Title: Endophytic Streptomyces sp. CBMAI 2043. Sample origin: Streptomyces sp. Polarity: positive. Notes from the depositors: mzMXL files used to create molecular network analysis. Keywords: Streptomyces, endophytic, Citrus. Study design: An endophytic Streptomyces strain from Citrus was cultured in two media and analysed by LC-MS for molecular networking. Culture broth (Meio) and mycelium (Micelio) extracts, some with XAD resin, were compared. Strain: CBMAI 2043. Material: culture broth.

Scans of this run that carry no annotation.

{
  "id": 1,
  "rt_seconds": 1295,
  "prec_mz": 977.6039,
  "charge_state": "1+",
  "mz_array": [147.065,277.923,355.073,359.031,404.033,415.036,626.733,693.990,729.068,739.091,891.516,934.609,935.475,936.512,947.511,949.625,971.487,977.615],
  "intensity_array": [3,2,1,2,1,1,1,1,1,1,1,1,1,1,1,1,1,100]
}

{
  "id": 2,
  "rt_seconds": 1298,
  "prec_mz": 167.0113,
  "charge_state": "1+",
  "mz_array": [65.038,84.959,92.049,93.057,128.026,129.029,130.023],
  "intensity_array": [13,5,36,16,100,13,13]
}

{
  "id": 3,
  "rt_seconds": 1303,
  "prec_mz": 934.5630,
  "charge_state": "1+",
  "mz_array": [387.128,425.974,459.222,526.860,543.554,598.815,646.452,671.063,699.352,724.073,755.279,792.003,792.216,818.486,851.952,930.626,932.876,934.573],
  "intensity_array": [1,1,1,2,1,1,1,1,1,1,1,1,1,2,3,1,1,100]
}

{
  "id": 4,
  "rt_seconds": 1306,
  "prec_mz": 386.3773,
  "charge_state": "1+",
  "mz_array": [72.081,75.026,76.025,77.005,77.022,83.049,89.059,90.976,102.073,104.052,120.084,122.062,175.016,331.131,332.136,342.319,348.186,386.381],
  "intensity_array": [3,51,2,5,2,4,3,2,9,6,7,6,2,11,4,2,3,100]
}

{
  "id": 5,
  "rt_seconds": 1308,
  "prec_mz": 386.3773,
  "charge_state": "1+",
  "mz_array": [72.080,75.026,89.060,99.063,102.074,104.052,120.084,331.133,386.381],
  "intensity_array": [3,41,3,2,7,5,8,3,100]
}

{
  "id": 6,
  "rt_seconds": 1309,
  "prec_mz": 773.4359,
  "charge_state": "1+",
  "mz_array": [107.963,125.938,174.045,281.055,290.115,378.936,446.140,493.914,513.064,533.079,605.184,634.377,689.190,729.416,729.976,762.113,770.448,773.446],
  "intensity_array": [4,2,3,2,4,1,4,2,2,2,3,3,2,2,2,2,2,100]
}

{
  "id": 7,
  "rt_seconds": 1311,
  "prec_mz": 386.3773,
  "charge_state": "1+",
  "mz_array": [72.080,75.026,76.026,77.005,87.062,88.057,89.042,93.037,102.073,104.052,116.090,120.083,122.063,318.182,368.375,386.382],
  "intensity_array": [4,37,2,4,2,4,3,2,13,4,2,4,2,2,2,100]
}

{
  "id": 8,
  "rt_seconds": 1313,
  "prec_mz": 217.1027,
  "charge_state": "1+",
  "mz_array": [53.937,84.047,91.061,95.965,122.055,123.080,123.094,124.002,124.969,125.097,164.084,176.015,188.083,188.121,199.144,201.090,205.121,217.106],
  "intensity_array": [16,7,9,20,6,18,9,7,25,22,12,30,8,10,11,8,63,100]
}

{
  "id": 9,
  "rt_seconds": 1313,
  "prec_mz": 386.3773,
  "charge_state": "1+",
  "mz_array": [75.026,76.025,77.005,88.059,89.060,102.073,103.076,104.052,120.084,122.062,124.087,179.109,268.264,368.369,386.382],
  "intensity_array": [40,3,2,5,2,11,3,3,11,2,3,2,2,2,100]
}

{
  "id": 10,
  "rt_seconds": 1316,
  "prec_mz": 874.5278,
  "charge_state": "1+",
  "mz_array": [304.891,538.144,580.974,775.557,829.379,830.507,846.540,847.525,856.517,874.537],
  "intensity_array": [1,1,1,1,1,1,2,1,1,100]
}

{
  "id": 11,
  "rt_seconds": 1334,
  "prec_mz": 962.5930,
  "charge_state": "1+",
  "mz_array": [714.474,805.837,962.604],
  "intensity_array": [1,1,100]
}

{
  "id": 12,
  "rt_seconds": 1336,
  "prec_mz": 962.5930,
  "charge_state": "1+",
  "mz_array": [432.290,505.102,607.016,607.355,674.458,739.901,762.258,792.266,803.520,813.156,921.499,932.719,935.614,958.718,962.605],
  "intensity_array": [1,1,1,1,2,1,1,1,1,1,1,1,1,1,100]
}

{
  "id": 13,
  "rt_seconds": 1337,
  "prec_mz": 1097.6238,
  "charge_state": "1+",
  "mz_array": [69.935,546.046,654.343,776.018,804.347,833.108,928.101,962.609,1055.453,1069.884,1093.926,1097.636],
  "intensity_array": [1,4,4,1,1,1,1,4,1,1,1,100]
}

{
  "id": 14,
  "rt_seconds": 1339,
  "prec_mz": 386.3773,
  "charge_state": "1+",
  "mz_array": [75.026,76.026,88.057,89.061,102.073,103.076,104.053,120.084,139.113,368.371,386.381],
  "intensity_array": [40,3,2,2,10,2,4,12,2,2,100]
}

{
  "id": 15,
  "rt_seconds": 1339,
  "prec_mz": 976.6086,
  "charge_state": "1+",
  "mz_array": [388.388,546.373,579.162,640.847,658.699,660.439,678.380,705.144,780.773,895.318,919.485,934.714,936.501,947.513,948.620,959.447,976.618],
  "intensity_array": [1,5,2,2,1,3,1,1,1,1,1,1,1,1,2,1,100]
}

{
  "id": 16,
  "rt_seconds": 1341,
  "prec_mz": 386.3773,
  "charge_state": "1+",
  "mz_array": [61.010,62.015,75.026,76.025,77.006,77.023,93.035,102.073,104.053,107.075,116.088,120.084,122.063,177.131,249.219,325.320,333.165,386.382],
  "intensity_array": [6,2,35,2,2,2,2,9,7,2,2,5,4,3,2,2,2,100]
}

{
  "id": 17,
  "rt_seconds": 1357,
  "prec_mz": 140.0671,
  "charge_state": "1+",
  "mz_array": [56.963,70.012,80.974,85.074,98.985,100.113,102.127],
  "intensity_array": [8,8,44,5,100,45,4]
}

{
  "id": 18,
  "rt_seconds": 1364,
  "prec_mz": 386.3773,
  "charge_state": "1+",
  "mz_array": [75.026,76.026,89.059,102.073,104.053,120.084,122.063,386.382],
  "intensity_array": [36,4,2,6,6,9,4,100]
}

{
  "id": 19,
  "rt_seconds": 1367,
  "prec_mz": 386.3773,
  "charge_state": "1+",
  "mz_array": [75.026,76.027,102.073,104.052,105.056,106.051,120.084,161.057,243.094,386.381],
  "intensity_array": [44,5,8,8,3,2,11,2,2,100]
}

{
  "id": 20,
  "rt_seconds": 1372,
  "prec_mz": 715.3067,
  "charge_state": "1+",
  "mz_array": [85.088,85.100,324.007,359.103,369.142,369.894,379.230,385.179,400.885,413.173,451.068,497.833,560.291,627.270,677.165,693.370,706.920,715.315],
  "intensity_array": [3,2,2,2,3,2,4,2,2,3,3,2,2,2,2,2,3,100]
}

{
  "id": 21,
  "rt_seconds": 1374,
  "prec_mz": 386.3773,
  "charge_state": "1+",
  "mz_array": [75.026,76.026,77.005,77.025,88.059,89.060,102.073,104.052,120.084,121.086,122.062,123.058,247.133,287.150,310.347,386.382],
  "intensity_array": [26,5,1,1,2,1,6,2,7,1,3,1,2,1,1,100]
}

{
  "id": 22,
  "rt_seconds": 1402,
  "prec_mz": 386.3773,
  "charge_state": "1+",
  "mz_array": [61.011,72.081,75.026,76.028,77.023,102.073,104.053,120.085,122.063,386.382],
  "intensity_array": [2,2,35,4,2,6,7,7,2,100]
}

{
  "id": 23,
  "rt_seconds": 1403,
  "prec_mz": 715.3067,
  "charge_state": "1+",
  "mz_array": [55.899,89.077,96.929,163.072,386.876,387.165,408.799,413.174,415.181,444.044,447.090,504.969,505.474,633.223,648.229,677.281,684.354,715.315],
  "intensity_array": [2,1,1,1,1,2,2,4,2,2,5,1,2,2,2,2,1,100]
}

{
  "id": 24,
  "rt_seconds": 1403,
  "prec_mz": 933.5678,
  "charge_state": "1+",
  "mz_array": [351.142,852.957,905.584,933.578],
  "intensity_array": [1,1,1,100]
}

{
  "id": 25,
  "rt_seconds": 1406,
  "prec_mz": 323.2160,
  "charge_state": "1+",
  "mz_array": [59.048,75.024,95.087,101.062,123.119,126.066,142.978,151.103,159.075,166.127,181.053,209.116,210.111,212.941,231.053,239.997,282.035,323.220],
  "intensity_array": [9,12,17,14,10,14,17,19,16,10,13,49,14,10,12,11,13,100]
}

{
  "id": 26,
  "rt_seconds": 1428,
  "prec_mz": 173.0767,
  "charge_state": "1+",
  "mz_array": [59.059,72.051,77.005,86.058,87.046,93.058,107.049,107.085,118.085,127.167,136.021,140.105,145.088,147.115,173.077],
  "intensity_array": [69,26,23,100,17,24,41,70,66,39,63,66,29,8,50]
}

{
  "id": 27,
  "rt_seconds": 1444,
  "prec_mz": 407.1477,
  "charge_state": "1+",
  "mz_array": [89.058,119.086,134.983,135.002,136.085,155.051,196.171,203.107,211.114,239.030,286.084,293.114,309.117,339.185,343.221,351.992,365.135,366.145],
  "intensity_array": [34,67,56,36,49,31,49,76,41,34,40,40,100,70,45,39,41,73]
}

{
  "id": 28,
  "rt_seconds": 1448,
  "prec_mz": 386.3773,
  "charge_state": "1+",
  "mz_array": [75.026,76.028,77.023,88.058,93.036,102.073,104.052,116.089,120.084,122.063,386.382],
  "intensity_array": [35,2,2,1,3,6,7,1,8,1,100]
}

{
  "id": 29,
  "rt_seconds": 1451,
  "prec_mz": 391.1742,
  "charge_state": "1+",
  "mz_array": [99.119,149.024,177.098,194.094,200.987,209.080,209.155,305.286,311.130,320.029,323.158,331.193,346.239,353.245,376.215,376.257,389.098,391.180],
  "intensity_array": [2,3,2,8,4,3,2,2,4,3,2,3,4,2,2,4,2,100]
}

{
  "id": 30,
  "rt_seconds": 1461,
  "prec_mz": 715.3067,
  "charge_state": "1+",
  "mz_array": [71.049,130.158,175.130,242.922,307.116,325.126,343.132,395.167,413.180,511.257,511.405,540.207,546.847,627.262,628.267,710.790,715.315],
  "intensity_array": [1,1,1,1,2,1,2,2,6,1,1,1,1,6,1,1,100]
}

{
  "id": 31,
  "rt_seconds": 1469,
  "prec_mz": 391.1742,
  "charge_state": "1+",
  "mz_array": [57.068,100.993,107.085,123.042,124.094,147.081,149.022,155.107,161.135,221.078,236.162,277.139,285.149,289.362,319.191,333.164,377.188,391.179],
  "intensity_array": [11,5,6,4,8,10,23,4,11,8,7,4,8,6,4,4,4,100]
}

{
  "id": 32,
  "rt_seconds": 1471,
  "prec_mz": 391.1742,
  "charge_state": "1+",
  "mz_array": [100.110,101.117,107.966,108.080,120.988,127.123,149.024,231.088,235.094,237.101,249.163,255.059,282.175,333.310,334.201,345.312,375.220,391.180],
  "intensity_array": [6,15,10,8,16,8,14,5,5,8,12,12,5,9,6,8,12,100]
}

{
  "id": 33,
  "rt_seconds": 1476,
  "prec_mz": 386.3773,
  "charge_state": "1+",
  "mz_array": [75.026,76.027,88.057,93.036,102.074,104.053,120.084,386.382],
  "intensity_array": [35,2,2,2,6,5,4,100]
}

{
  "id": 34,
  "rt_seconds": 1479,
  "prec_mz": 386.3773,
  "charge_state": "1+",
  "mz_array": [75.026,93.037,102.073,104.053,120.084,122.063,386.381],
  "intensity_array": [40,2,6,4,8,2,100]
}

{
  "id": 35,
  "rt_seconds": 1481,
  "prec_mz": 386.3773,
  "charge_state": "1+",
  "mz_array": [61.011,75.026,76.027,88.058,102.073,104.053,120.084,122.063,386.382],
  "intensity_array": [1,33,2,2,7,3,8,2,100]
}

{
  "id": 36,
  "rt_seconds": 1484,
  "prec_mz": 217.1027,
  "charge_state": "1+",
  "mz_array": [83.049,94.064,96.963,111.079,114.969,116.073,121.066,122.061,123.088,124.966,136.037,137.042,171.114,172.042,202.047,204.923,205.123,217.104],
  "intensity_array": [6,6,20,6,4,8,8,6,4,5,12,5,7,5,7,15,37,100]
}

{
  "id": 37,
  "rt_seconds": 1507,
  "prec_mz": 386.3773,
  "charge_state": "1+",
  "mz_array": [61.009,72.081,75.026,76.026,88.058,102.073,104.053,120.084,122.063,386.382],
  "intensity_array": [2,1,34,3,1,5,7,7,2,100]
}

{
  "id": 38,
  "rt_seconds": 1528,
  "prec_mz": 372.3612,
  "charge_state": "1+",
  "mz_array": [74.043,75.026,76.026,77.023,88.058,90.037,93.036,97.099,102.073,106.068,108.048,283.266,331.144,354.357,372.366],
  "intensity_array": [4,86,6,5,18,12,5,4,4,24,7,8,7,5,100]
}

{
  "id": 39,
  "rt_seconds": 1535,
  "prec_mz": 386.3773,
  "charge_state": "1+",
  "mz_array": [75.026,76.027,102.073,104.052,120.084,122.063,386.382],
  "intensity_array": [33,2,7,6,5,2,100]
}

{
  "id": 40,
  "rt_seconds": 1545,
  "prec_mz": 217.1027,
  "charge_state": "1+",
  "mz_array": [85.064,93.975,97.099,107.072,123.092,139.033,148.076,164.195,178.125,188.109,190.123,204.129,217.104],
  "intensity_array": [6,2,3,3,5,14,4,1,2,5,8,5,100]
}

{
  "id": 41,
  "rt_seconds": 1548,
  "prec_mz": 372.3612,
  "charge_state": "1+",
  "mz_array": [73.047,75.026,76.026,77.024,88.057,90.037,90.052,106.069,239.028,344.333,354.352,372.366],
  "intensity_array": [5,100,10,8,16,24,4,15,8,5,5,92]
}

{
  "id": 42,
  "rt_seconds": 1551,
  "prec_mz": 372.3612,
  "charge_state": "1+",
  "mz_array": [74.042,75.026,88.058,90.036,93.038,102.041,106.068,108.046,193.139,239.026,344.332,356.350,372.365],
  "intensity_array": [7,100,31,13,4,4,15,9,5,4,10,5,78]
}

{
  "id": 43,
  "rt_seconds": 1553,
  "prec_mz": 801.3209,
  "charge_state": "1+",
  "mz_array": [117.091,125.938,177.112,184.073,268.169,285.203,357.054,395.174,462.862,513.275,533.144,561.076,600.321,672.997,702.324,759.427,784.497,801.331],
  "intensity_array": [1,2,1,1,1,2,2,1,1,1,1,1,1,1,3,2,1,100]
}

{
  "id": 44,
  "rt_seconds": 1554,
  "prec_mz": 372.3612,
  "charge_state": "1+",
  "mz_array": [75.026,76.028,88.057,89.041,90.036,93.036,106.069,354.353,372.365],
  "intensity_array": [100,11,30,5,9,6,19,5,94]
}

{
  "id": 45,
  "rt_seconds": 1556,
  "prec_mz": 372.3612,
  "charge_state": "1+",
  "mz_array": [61.009,75.026,76.028,77.023,88.059,88.075,90.036,102.073,106.068,108.046,354.356,372.366],
  "intensity_array": [5,100,5,4,26,4,11,6,15,4,4,54]
}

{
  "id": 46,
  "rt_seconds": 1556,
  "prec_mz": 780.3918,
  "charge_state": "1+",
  "mz_array": [71.049,109.029,127.039,131.071,153.090,167.069,197.082,215.092,267.124,285.134,286.137,373.186,373.359,374.184,438.348,439.209,454.307,593.456],
  "intensity_array": [100,13,22,10,12,6,38,36,5,75,19,37,5,14,11,6,5,6]
}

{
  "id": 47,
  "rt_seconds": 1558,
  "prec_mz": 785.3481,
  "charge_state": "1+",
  "mz_array": [127.038,142.097,285.132,395.168,413.180,453.177,521.219,697.303,698.306,785.356],
  "intensity_array": [1,1,1,1,1,1,1,3,1,100]
}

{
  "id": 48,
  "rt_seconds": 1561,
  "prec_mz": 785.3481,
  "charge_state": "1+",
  "mz_array": [109.031,242.927,265.018,285.132,307.116,388.387,395.168,413.177,414.009,414.182,515.227,561.101,578.677,619.262,677.803,697.300,698.304,785.356],
  "intensity_array": [1,1,1,1,1,1,1,4,1,1,1,1,1,1,1,2,1,100]
}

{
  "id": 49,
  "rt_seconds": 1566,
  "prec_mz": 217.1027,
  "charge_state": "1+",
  "mz_array": [57.068,80.945,85.091,94.064,112.038,133.085,135.078,164.142,177.136,178.121,203.146,205.121,217.106],
  "intensity_array": [15,4,13,7,4,7,10,8,22,3,11,15,100]
}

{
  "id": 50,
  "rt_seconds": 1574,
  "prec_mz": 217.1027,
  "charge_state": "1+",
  "mz_array": [57.068,93.069,146.064,177.126,188.091,193.945,205.124],
  "intensity_array": [18,18,17,32,49,33,100]
}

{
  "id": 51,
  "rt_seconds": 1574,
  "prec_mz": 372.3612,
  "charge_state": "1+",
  "mz_array": [74.043,75.026,76.027,88.058,90.037,93.036,102.075,106.068,108.046,125.098,297.163,354.357,372.365],
  "intensity_array": [5,100,8,30,25,6,4,37,4,6,5,6,68]
}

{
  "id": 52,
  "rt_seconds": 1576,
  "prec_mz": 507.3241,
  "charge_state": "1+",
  "mz_array": [52.999,71.084,93.071,109.101,112.052,134.032,195.097,218.046,302.106,308.151,313.281,371.164,395.204,430.301,472.864,491.261,507.330],
  "intensity_array": [1,1,1,1,1,1,1,1,1,1,1,1,1,1,1,1,100]
}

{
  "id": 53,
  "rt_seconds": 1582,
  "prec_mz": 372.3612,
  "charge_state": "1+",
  "mz_array": [75.026,76.026,77.023,88.058,90.036,91.035,93.037,106.069,108.048,152.117,330.243,331.185,372.365],
  "intensity_array": [100,5,5,21,11,5,5,20,5,4,4,4,89]
}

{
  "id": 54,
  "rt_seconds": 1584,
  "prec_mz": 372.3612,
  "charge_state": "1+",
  "mz_array": [74.043,75.026,77.022,88.058,90.036,93.037,99.064,106.068,108.047,119.041,120.081,123.080,167.126,182.993,333.169,335.328,358.102,372.365],
  "intensity_array": [5,100,9,30,28,8,8,24,5,5,5,5,5,5,7,5,5,91]
}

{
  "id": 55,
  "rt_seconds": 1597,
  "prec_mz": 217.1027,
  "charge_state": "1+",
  "mz_array": [71.049,110.013,135.078,135.121,137.058,143.084,163.075,172.114,175.112,180.066,180.101,202.161,203.070,205.120,217.104],
  "intensity_array": [17,9,2,5,18,2,3,7,15,6,2,4,3,11,100]
}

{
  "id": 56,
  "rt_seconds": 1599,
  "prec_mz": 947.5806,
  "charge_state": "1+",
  "mz_array": [123.941,190.909,271.147,474.052,480.130,499.925,583.350,743.554,770.831,861.481,911.545,947.592],
  "intensity_array": [1,1,1,1,1,1,1,1,1,1,1,100]
}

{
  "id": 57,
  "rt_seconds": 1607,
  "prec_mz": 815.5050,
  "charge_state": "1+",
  "mz_array": [815.514],
  "intensity_array": [100]
}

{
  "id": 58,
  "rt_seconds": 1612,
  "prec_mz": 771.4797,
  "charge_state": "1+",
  "mz_array": [771.486],
  "intensity_array": [100]
}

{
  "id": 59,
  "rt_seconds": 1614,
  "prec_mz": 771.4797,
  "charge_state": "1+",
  "mz_array": [771.489],
  "intensity_array": [100]
}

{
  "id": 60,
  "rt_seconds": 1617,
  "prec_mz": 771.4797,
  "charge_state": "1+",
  "mz_array": [771.488],
  "intensity_array": [100]
}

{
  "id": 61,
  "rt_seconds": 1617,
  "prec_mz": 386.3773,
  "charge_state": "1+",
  "mz_array": [75.026,76.027,93.037,102.074,104.052,116.089,120.084,122.063,386.382],
  "intensity_array": [33,3,2,5,5,1,8,2,100]
}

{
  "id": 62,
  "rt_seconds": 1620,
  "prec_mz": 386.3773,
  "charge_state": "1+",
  "mz_array": [75.026,76.026,93.038,102.074,104.052,120.085,121.086,122.064,386.382],
  "intensity_array": [34,2,2,5,4,6,2,2,100]
}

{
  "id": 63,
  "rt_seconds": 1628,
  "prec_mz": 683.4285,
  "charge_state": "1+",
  "mz_array": [87.045,683.434],
  "intensity_array": [1,100]
}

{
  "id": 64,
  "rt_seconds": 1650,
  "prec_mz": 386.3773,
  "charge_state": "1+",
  "mz_array": [75.026,93.036,102.073,104.053,120.085,122.063,386.382],
  "intensity_array": [38,2,6,3,6,2,100]
}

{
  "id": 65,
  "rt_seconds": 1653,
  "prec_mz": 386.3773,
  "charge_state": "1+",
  "mz_array": [75.025,76.027,93.036,102.073,104.051,120.084,122.062,386.381],
  "intensity_array": [35,2,3,6,7,8,3,100]
}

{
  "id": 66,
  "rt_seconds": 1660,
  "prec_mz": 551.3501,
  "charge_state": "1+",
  "mz_array": [363.287,551.356],
  "intensity_array": [1,100]
}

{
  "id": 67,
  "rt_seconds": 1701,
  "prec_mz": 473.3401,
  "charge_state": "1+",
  "mz_array": [473.345],
  "intensity_array": [100]
}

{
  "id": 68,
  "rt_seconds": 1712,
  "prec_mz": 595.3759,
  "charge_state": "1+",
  "mz_array": [71.083,89.057,94.037,127.035,131.031,185.150,235.119,258.266,340.147,341.342,342.921,423.274,449.284,463.298,551.310,563.436,591.872,595.382],
  "intensity_array": [1,1,1,1,1,1,1,1,1,2,1,1,1,1,1,1,1,100]
}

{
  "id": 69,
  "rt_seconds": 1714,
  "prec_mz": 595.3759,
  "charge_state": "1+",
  "mz_array": [71.085,141.053,158.966,171.064,173.114,185.112,185.154,200.030,211.093,239.026,275.088,300.203,374.995,449.287,527.277,536.436,592.057,595.381],
  "intensity_array": [1,1,1,1,1,1,2,1,1,1,1,1,1,2,1,1,1,100]
}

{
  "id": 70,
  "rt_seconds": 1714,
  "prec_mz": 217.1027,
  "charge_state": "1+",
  "mz_array": [67.053,83.049,107.085,135.082,136.045,204.106,205.123,217.105],
  "intensity_array": [7,11,5,4,3,17,47,100]
}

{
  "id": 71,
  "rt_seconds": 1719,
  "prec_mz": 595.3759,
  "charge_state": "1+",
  "mz_array": [57.068,89.060,140.069,185.155,267.121,268.020,401.272,449.284,488.271,511.303,527.408,551.309,561.485,595.381],
  "intensity_array": [1,3,1,1,1,1,1,1,1,1,1,1,1,100]
}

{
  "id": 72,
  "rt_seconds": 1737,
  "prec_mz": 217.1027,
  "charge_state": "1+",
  "mz_array": [95.084,107.049,117.073,121.067,121.098,132.082,139.060,177.147,189.122,205.121,217.105],
  "intensity_array": [25,4,5,6,6,13,13,18,10,32,100]
}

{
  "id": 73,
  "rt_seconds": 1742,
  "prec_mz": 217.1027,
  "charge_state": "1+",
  "mz_array": [55.054,121.104,136.086,136.115,161.093,162.106,163.116,165.126,176.142,190.138,203.140,205.121,217.105],
  "intensity_array": [6,4,7,10,3,6,3,5,5,2,6,31,100]
}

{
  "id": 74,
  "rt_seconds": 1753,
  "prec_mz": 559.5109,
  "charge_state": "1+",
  "mz_array": [85.100,89.060,119.045,133.085,165.092,177.112,199.169,239.027,251.126,256.235,275.089,305.250,340.179,407.431,451.170,513.393,523.356,559.517],
  "intensity_array": [1,2,1,3,1,2,2,1,1,1,1,1,1,1,1,1,1,100]
}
